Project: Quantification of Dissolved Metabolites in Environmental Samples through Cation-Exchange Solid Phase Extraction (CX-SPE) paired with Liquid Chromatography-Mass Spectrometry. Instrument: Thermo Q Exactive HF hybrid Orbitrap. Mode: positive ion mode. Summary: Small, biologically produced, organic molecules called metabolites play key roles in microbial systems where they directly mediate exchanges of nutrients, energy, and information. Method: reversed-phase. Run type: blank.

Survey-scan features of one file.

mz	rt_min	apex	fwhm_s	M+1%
295.227	8.61	1.8e5	7	18
311.186	8.61	1.6e5	7	-
247.133	8.61	1.2e5	3	-
217.122	8.61	1.1e5	7	-
279.138	8.61	9.3e4	3	-
320.165	8.61	6.8e4	4	-
271.003	8.61	1.4e5	9	-
277.216	8.61	9.6e4	5	-
119.090	8.61	6.0e4	128	-
203.605	8.62	1.5e5	3	23
365.175	8.62	1.4e5	3	24
227.164	8.62	1.1e5	3	-
317.196	8.62	7.1e4	3	-
245.175	8.62	3.4e5	2	13
183.091	8.62	1.7e5	3	-
181.159	8.62	6.0e4	6	-
188.564	8.64	4.2e5	3	-
335.128	8.64	6.9e4	3	-
259.133	8.65	1.4e5	12	-
241.086	8.65	7.8e4	23	-
455.095	8.65	7.5e4	4	-
269.154	8.66	2.9e5	3	-
331.248	8.66	1.5e5	3	21
478.171	8.66	1.4e5	5	26
201.589	8.66	5.8e4	3	-
450.140	8.66	2.6e5	4	-
222.529	8.68	6.0e4	3	-
188.563	8.69	4.1e5	8	-
219.607	8.69	1.2e5	3	-
199.094	8.69	8.1e4	3	-
158.986	8.69	6.7e4	201	-
277.180	8.70	1.6e5	3	-
166.065	8.70	1.3e5	338	-
183.080	8.70	1.0e5	3	-
281.175	8.70	8.8e4	3	-
319.133	8.70	6.3e4	5	-
165.070	8.71	6.8e4	59	-
273.185	8.71	6.2e4	5	-
375.102	8.71	4.2e5	3	24
197.060	8.71	1.8e5	2	-
294.596	8.71	1.0e5	3	44
222.528	8.71	8.4e4	13	-
210.564	8.71	7.6e4	3	-
418.238	8.71	6.7e4	7	-
229.081	8.71	5.9e4	3	-
380.081	8.72	3.5e5	3	21
238.123	8.72	1.7e5	3	-
294.589	8.72	1.5e5	2	-
209.060	8.72	1.3e5	3	-
382.259	8.72	1.1e5	3	-
339.054	8.72	6.1e4	3	-
470.233	8.72	5.9e4	3	-
200.579	8.72	1.4e5	3	-
334.075	8.72	1.3e5	3	-
196.041	8.72	1.2e5	3	-
343.296	8.72	1.2e5	4	-
180.066	8.72	1.1e5	3	-
274.083	8.72	8.5e4	3	-
233.117	8.72	7.9e4	3	-
464.034	8.72	6.5e4	3	-
111.021	8.73	3.8e5	12	-
194.554	8.73	1.3e5	3	-
95.050	8.73	4.5e5	7	-
286.180	8.74	3.0e5	5	15
261.149	8.74	9.7e4	5	-
283.133	8.74	6.0e4	4	-
227.135	8.75	2.7e5	3	33
297.243	8.76	3.2e5	3	23
279.232	8.76	2.6e5	3	17
239.070	8.76	1.1e5	3	-
355.246	8.76	9.9e4	3	-
315.253	8.76	9.8e4	3	-
206.622	8.76	7.7e4	2	-
412.237	8.76	6.0e4	2	-
167.070	8.76	3.9e5	4	8
207.560	8.76	2.9e5	3	25
292.191	8.76	2.1e5	3	22
149.060	8.76	1.2e5	5	-
373.086	8.77	1.5e5	3	17
178.568	8.77	6.9e4	4	-
187.047	8.77	5.8e4	3	-
335.128	8.78	9.6e4	4	-
229.180	8.78	9.5e4	4	-
121.029	8.78	5.9e4	5	-
199.081	8.78	5.9e4	5	-
215.594	8.79	1.3e5	2	-
426.207	8.79	6.4e4	3	-
291.136	8.80	2.1e5	6	20
353.215	8.80	7.6e4	3	-
195.081	8.80	7.3e4	3	-
342.191	8.80	1.6e5	3	-
315.159	8.80	8.4e4	3	-
368.259	8.80	6.1e4	3	-
95.050	8.81	4.3e5	70	-
106.029	8.81	8.8e4	280	-
102.092	8.82	2.3e5	11	-
399.211	8.84	1.6e5	3	25
230.248	8.85	1.1e5	8	-
372.202	8.85	5.9e4	4	-
331.191	8.86	1.2e5	4	25
194.554	8.86	1.1e5	5	-
244.191	8.86	6.7e4	5	-
271.133	8.87	1.0e5	4	-
245.118	8.87	7.8e4	4	-
201.560	8.87	6.5e4	8	-
124.041	8.88	1.3e5	17	-
249.131	8.88	1.1e5	3	-
271.097	8.88	1.1e5	3	-
253.126	8.88	9.2e4	4	-
114.039	8.88	5.9e4	20	-
442.202	8.89	6.5e4	4	-
216.096	8.90	1.4e5	99	-
222.529	8.90	6.4e4	4	-
339.153	8.92	1.8e5	7	-
261.149	8.92	1.1e5	5	-
382.259	8.92	8.8e4	3	-
261.058	8.92	7.6e4	3	-
269.117	8.93	3.0e5	3	19
251.107	8.93	1.5e5	3	22
308.259	8.93	1.3e5	10	21
188.564	8.93	3.9e5	9	-
239.107	8.93	1.1e5	5	-
111.021	8.94	3.8e5	3	-
193.102	8.96	1.5e5	2	-
134.090	8.96	8.1e4	3	-
433.184	8.96	7.3e4	8	-
192.096	8.97	4.0e5	3	12
359.243	8.97	1.9e5	3	24
313.179	8.97	1.5e5	3	-
315.188	8.97	1.2e5	3	-
362.124	8.97	9.2e4	7	-
267.196	8.97	8.3e4	8	-
268.180	8.97	6.5e4	3	-
273.149	8.97	8.7e4	12	-
474.210	8.98	2.9e5	9	25
207.174	8.98	9.6e4	5	-
307.097	8.98	6.0e4	3	-
207.607	8.98	7.4e4	4	-
219.117	9.00	3.6e5	3	19
319.133	9.00	2.6e5	3	23
222.583	9.00	1.9e5	4	31
124.041	9.00	1.1e5	3	-
229.123	9.00	8.0e4	4	-
188.564	9.00	4.1e5	7	-
328.191	9.00	2.8e5	3	21
498.120	9.00	6.7e4	3	-
195.070	9.01	3.1e5	3	23
305.115	9.01	3.0e5	3	24
367.086	9.01	1.2e5	3	-
273.163	9.01	6.4e4	3	-
215.583	9.01	6.4e4	3	-
253.126	9.02	8.8e4	4	-
223.075	9.04	9.0e4	3	-
318.281	9.05	6.4e4	4	-
227.201	9.05	5.8e4	9	-
124.041	9.06	1.3e5	36	-
437.044	9.06	9.2e4	9	-
126.006	9.06	6.4e4	5	-
255.102	9.06	2.5e5	3	18
348.160	9.07	6.9e4	8	-
420.129	9.07	6.1e4	3	-
102.092	9.08	2.1e5	14	-
111.021	9.08	4.2e5	13	-
188.563	9.08	3.8e5	3	-
209.190	9.09	1.5e5	5	-
295.133	9.09	7.2e4	8	-
453.148	9.10	1.1e5	3	-
255.196	9.10	7.2e4	5	-
251.107	9.10	5.8e4	4	-
222.527	9.10	6.8e4	14	-
208.615	9.11	8.9e4	4	-
281.117	9.11	2.4e5	3	20
272.259	9.11	1.1e5	8	-
426.207	9.11	7.5e4	3	31
263.107	9.12	1.5e5	3	-
393.286	9.12	2.0e5	3	17
272.222	9.12	1.4e5	4	-
376.260	9.12	1.3e5	3	19
421.318	9.13	9.7e4	3	-
254.212	9.13	6.8e4	3	-
102.092	9.14	2.0e5	6	-
188.564	9.15	3.9e5	8	-
440.063	9.15	8.0e4	4	-
277.123	9.16	1.3e5	4	20
259.191	9.16	1.2e5	3	-
460.212	9.16	1.1e5	3	45
190.099	9.16	8.5e4	3	-
267.138	9.17	1.3e5	3	-
210.612	9.17	1.1e5	2	-
287.164	9.17	9.4e4	6	-
284.222	9.17	9.2e4	5	-
379.191	9.17	7.6e4	3	-
234.185	9.17	7.4e4	7	-
94.547	9.18	8.5e4	21	-
222.528	9.18	5.9e4	3	-
261.149	9.18	2.9e5	4	18
210.058	9.18	6.8e4	24	-
339.153	9.19	3.9e5	4	25
431.192	9.20	1.5e5	3	21
318.301	9.21	6.1e4	3	-
448.218	9.21	3.4e5	3	26
331.133	9.21	2.4e5	5	26
102.092	9.21	1.9e5	3	-
476.250	9.21	1.9e5	3	21
440.171	9.21	1.7e5	5	39
295.191	9.21	1.6e5	5	24
453.174	9.21	9.5e4	4	-
334.234	9.21	8.8e4	5	-
259.166	9.21	6.9e4	4	-
468.202	9.21	6.6e4	4	-
181.014	9.21	6.2e4	13	-
243.138	9.22	1.2e5	4	-
289.176	9.22	1.1e5	5	-
269.118	9.23	8.1e4	4	-
251.107	9.24	8.3e4	3	-
253.086	9.24	1.3e5	3	-
247.170	9.25	9.6e4	4	-
171.006	9.25	2.4e5	380	-
285.149	9.27	7.1e4	4	-
188.564	9.27	3.5e5	3	-
217.122	9.27	9.3e4	4	-
437.044	9.28	6.3e4	4	-
333.206	9.28	5.8e4	3	-
276.102	9.29	9.6e4	3	-
460.270	9.30	6.0e4	3	-
415.212	9.30	5.8e4	4	-
311.222	9.30	7.3e4	3	-
460.195	9.31	1.3e5	6	30
243.138	9.33	1.2e5	4	-
102.092	9.36	1.9e5	5	-
304.191	9.37	1.8e5	4	17
274.036	9.37	7.7e4	5	-
332.222	9.37	5.8e4	5	-
498.176	9.37	1.1e5	5	33
253.122	9.38	3.1e5	3	18
278.248	9.38	2.6e5	10	-
222.525	9.38	6.7e4	15	-
243.196	9.39	1.2e5	3	-
111.021	9.39	3.6e5	4	-
188.563	9.40	4.1e5	9	-
247.170	9.40	9.0e4	6	-
242.177	9.40	1.3e5	8	-
376.249	9.42	6.6e4	3	-
202.572	9.42	6.2e4	2	-
348.217	9.42	3.7e5	3	22
170.096	9.43	4.1e5	4	13
328.191	9.43	3.9e5	3	20
305.115	9.43	3.5e5	3	22
102.092	9.43	2.0e5	4	-
408.112	9.43	6.1e4	3	-
202.070	9.43	2.2e5	3	-
94.546	9.43	1.3e5	24	-
222.104	9.43	5.9e4	3	-
288.253	9.44	2.6e5	4	18
199.988	9.45	1.9e5	96	-
209.077	9.45	1.3e5	31	-
437.175	9.45	1.0e5	5	-
188.564	9.46	3.5e5	3	-
301.180	9.46	2.4e5	3	20
392.243	9.46	3.2e5	3	25
472.212	9.47	1.3e5	4	44
111.021	9.48	3.6e5	12	-
488.226	9.48	3.1e5	6	23
447.199	9.48	8.9e4	7	-
336.253	9.48	7.6e4	20	-
436.270	9.50	1.2e5	3	-
410.052	9.50	1.1e5	4	-
332.041	9.51	6.5e4	4	-
410.160	9.52	9.1e4	4	-
265.180	9.52	8.9e4	4	-
168.010	9.52	8.2e4	289	-
480.296	9.53	6.4e4	3	-
101.980	9.55	5.8e4	7	-
251.143	9.55	5.8e4	4	-
297.149	9.56	2.3e5	4	-
279.138	9.56	2.2e5	4	19
315.196	9.56	1.6e5	4	20
524.322	9.56	6.2e4	3	-
102.092	9.56	1.9e5	4	-
259.133	9.56	8.3e4	3	-
267.091	9.57	1.4e5	4	39
222.525	9.57	6.2e4	3	-
430.202	9.57	2.7e5	4	28
223.064	9.57	1.2e5	3	-
568.348	9.57	7.8e4	3	34
514.317	9.58	3.7e5	3	30
281.138	9.58	1.1e5	3	-
214.253	9.58	1.0e5	4	-
247.596	9.58	1.9e5	2	20
453.168	9.58	9.6e4	3	-
488.099	9.58	6.9e4	3	-
119.086	9.59	1.5e5	4	-
157.029	9.59	1.4e5	312	-
268.109	9.59	1.4e5	3	47
135.081	9.59	9.0e4	3	-
612.375	9.59	8.0e4	3	-
210.058	9.59	6.8e4	137	-
486.266	9.59	6.1e4	3	-
188.563	9.60	3.7e5	12	-
656.401	9.60	6.6e4	3	-
440.171	9.61	8.9e4	5	-
265.122	9.61	4.4e5	3	18
222.583	9.61	1.6e5	3	30
303.196	9.61	8.3e4	4	-
253.122	9.61	7.4e4	3	-
299.164	9.62	6.0e4	4	-
251.164	9.62	3.8e5	3	18
227.112	9.62	6.4e4	2	-
277.216	9.63	9.1e4	6	-
111.021	9.63	3.8e5	4	-
402.109	9.63	1.4e5	3	-
352.154	9.63	1.1e5	5	32
380.186	9.63	6.9e4	4	-
231.138	9.64	9.5e4	4	-
102.092	9.64	1.9e5	4	-
219.113	9.65	1.4e5	3	-
211.108	9.65	6.2e4	5	-
534.255	9.65	2.3e5	3	27
273.206	9.65	9.3e4	3	-
517.229	9.65	8.2e4	3	-
562.286	9.65	7.5e4	4	40
539.210	9.65	6.9e4	4	-
217.620	9.65	5.9e4	3	-
297.073	9.66	1.9e5	5	12
278.091	9.66	6.4e4	2	-
111.021	9.67	3.9e5	14	-
102.092	9.68	1.9e5	2	-
317.211	9.68	3.5e5	4	20
327.159	9.68	1.3e5	3	22
329.215	9.68	8.4e4	6	-
488.207	9.70	6.6e4	4	-
359.128	9.70	5.8e4	4	-
188.563	9.71	3.6e5	3	-
355.238	9.71	3.5e5	3	24
275.164	9.71	1.4e5	4	25
404.265	9.71	1.2e5	6	30
488.099	9.71	8.9e4	6	-
468.166	9.71	8.2e4	4	-
209.077	9.72	1.3e5	36	-
295.227	9.72	7.9e4	8	-
219.138	9.73	1.2e5	3	-
299.258	9.73	1.2e5	3	-
281.248	9.73	1.1e5	3	-
124.041	9.73	1.1e5	8	-
433.184	9.73	7.4e4	6	-
283.133	9.73	3.9e5	3	23
474.210	9.73	3.3e5	5	26
265.122	9.73	2.5e5	3	17
256.227	9.73	9.4e4	7	-
336.311	9.73	8.0e4	3	-
293.117	9.73	7.8e4	2	-
222.583	9.73	6.0e4	3	-
308.280	9.74	3.8e5	3	18
291.253	9.74	2.1e5	3	17
313.235	9.74	1.2e5	3	-
410.160	9.74	8.4e4	8	-
151.097	9.74	6.1e4	3	-
279.207	9.74	3.2e5	4	17
360.181	9.74	2.7e5	4	23
332.149	9.74	2.3e5	3	18
102.092	9.75	2.2e5	4	-
315.123	9.75	1.9e5	3	28
347.128	9.75	6.6e4	5	-
430.202	9.76	2.2e5	4	31
267.091	9.76	8.5e4	3	-
188.563	9.77	3.4e5	4	-
472.212	9.77	6.9e4	3	-
335.279	9.77	3.3e5	3	16
230.248	9.77	7.9e4	4	-
239.623	9.78	2.1e5	3	28
357.261	9.78	1.1e5	3	-
380.337	9.78	1.1e5	3	-
437.175	9.78	6.7e4	4	-
102.092	9.80	1.8e5	3	-
218.130	9.80	1.3e5	3	-
332.280	9.80	2.6e5	3	18
401.288	9.80	1.6e5	3	19
337.235	9.80	7.0e4	3	-
331.230	9.81	3.3e5	7	19
279.232	9.81	1.7e5	3	23
297.243	9.81	1.7e5	4	17
315.253	9.81	1.7e5	3	22
379.306	9.81	1.4e5	3	21
281.117	9.81	1.1e5	3	-
124.041	9.81	1.1e5	5	-
356.280	9.81	1.0e5	3	-
440.359	9.82	3.7e5	3	22
299.034	9.83	8.0e4	5	-
124.041	9.83	1.0e5	3	-
219.138	9.83	9.7e4	3	-
239.107	9.84	3.2e5	4	18
299.258	9.84	1.4e5	3	26
484.385	9.84	1.1e5	3	29
156.984	9.84	3.6e5	380	-
528.411	9.84	8.2e4	3	-
303.232	9.84	7.3e4	3	-
281.248	9.84	6.7e4	3	-
101.980	9.84	6.0e4	6	-
311.164	9.86	6.9e4	3	-
102.092	9.87	1.8e5	2	-
